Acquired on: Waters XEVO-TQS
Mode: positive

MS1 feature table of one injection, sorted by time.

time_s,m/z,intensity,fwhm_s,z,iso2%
458,496.284,7.3e7,12,-,-
458,496.156,7.3e7,12,-,-
458,496.477,7.2e7,10,-,-
458,496.541,6.8e7,10,-,-
458,730.280,6.5e7,8,-,-
458,730.344,6.4e7,8,-,-
458,730.408,6.4e7,8,-,-
458,496.605,6.3e7,10,-,-
458,730.536,6.0e7,8,-,-
458,730.472,5.9e7,8,-,-
458,496.669,5.9e7,10,-,-
458,730.216,5.8e7,8,-,-
458,730.665,5.8e7,8,-,-
458,730.152,5.5e7,8,-,-
458,730.600,5.2e7,8,-,-
458,774.517,5.1e7,8,-,-
458,774.325,4.8e7,8,-,-
458,774.389,4.8e7,8,-,-
458,730.729,4.7e7,8,-,-
460,686.427,8.9e7,8,-,-
460,686.363,8.5e7,10,-,-
460,686.299,8.0e7,10,-,-
460,686.555,7.9e7,8,-,-
460,686.235,7.8e7,10,-,-
460,686.619,7.1e7,8,-,-
460,686.171,7.1e7,8,-,-
460,686.683,6.8e7,8,-,-
460,686.107,6.7e7,8,-,-
460,686.043,6.0e7,8,-,-
460,686.747,5.9e7,8,-,-
460,685.979,5.5e7,8,-,-
460,686.811,5.2e7,8,-,-
460,686.939,4.9e7,8,-,-
462,642.254,8.9e7,12,-,-
462,642.510,8.7e7,12,-,-
462,642.190,8.6e7,12,-,-
462,642.574,8.3e7,12,-,-
462,642.126,7.9e7,12,-,-
462,642.062,7.8e7,12,-,-
462,642.638,7.7e7,12,-,-
462,641.998,6.8e7,10,-,-
462,642.702,6.5e7,8,-,-
462,642.766,6.0e7,8,-,-
462,642.830,5.5e7,8,-,-
462,642.894,5.3e7,8,-,-
462,641.934,5.3e7,8,-,-
462,642.958,4.8e7,8,-,-
462,643.086,4.3e7,8,-,-
464,598.528,8.4e7,12,-,-
464,598.336,8.4e7,10,-,-
464,598.272,8.2e7,12,-,-
464,598.592,8.0e7,12,-,-
464,598.144,8.0e7,12,-,-
464,598.208,7.8e7,12,-,-
464,598.080,7.6e7,12,-,-
464,598.656,7.0e7,10,-,-
464,598.016,6.4e7,10,-,-
464,597.952,6.2e7,10,-,-
464,598.784,5.9e7,8,-,-
464,598.912,5.2e7,8,-,-
464,598.848,5.1e7,8,-,-
464,597.887,4.9e7,8,-,-
464,598.976,4.2e7,8,-,-
466,598.720,5.9e7,10,-,-
466,832.646,4.4e7,22,-,-
466,832.710,4.3e7,8,-,-
468,554.225,9.0e7,12,-,-
468,554.289,8.3e7,10,-,-
468,554.353,8.3e7,14,-,-
468,554.161,7.8e7,10,-,-
468,554.417,7.7e7,14,-,-
468,554.481,7.7e7,12,-,-
468,554.097,7.6e7,10,-,-
468,554.545,7.5e7,12,-,-
468,554.033,6.8e7,10,-,-
468,554.609,6.8e7,10,-,-
468,554.673,6.6e7,10,-,-
468,553.969,5.8e7,10,-,-
468,554.737,5.6e7,8,-,-
468,553.905,5.2e7,8,-,-
468,744.621,5.1e7,33,-,-
468,554.801,4.8e7,8,-,-
468,788.729,4.2e7,10,-,-
468,744.813,4.0e7,10,-,-
468,744.941,3.7e7,8,-,-
470,510.242,5.5e7,8,-,-
470,510.306,5.3e7,10,-,-
470,510.498,5.2e7,10,-,-
470,510.177,5.1e7,8,-,-
470,744.685,5.1e7,22,-,-
470,744.749,5.0e7,8,-,-
470,510.434,5.0e7,8,-,-
470,510.049,4.8e7,8,-,-
470,510.113,4.7e7,10,-,-
470,510.370,4.6e7,8,-,-
470,510.626,4.5e7,8,-,-
470,509.985,4.4e7,8,-,-
470,700.832,4.4e7,12,-,-
470,745.005,4.0e7,12,-,-
470,744.877,3.9e7,12,-,-
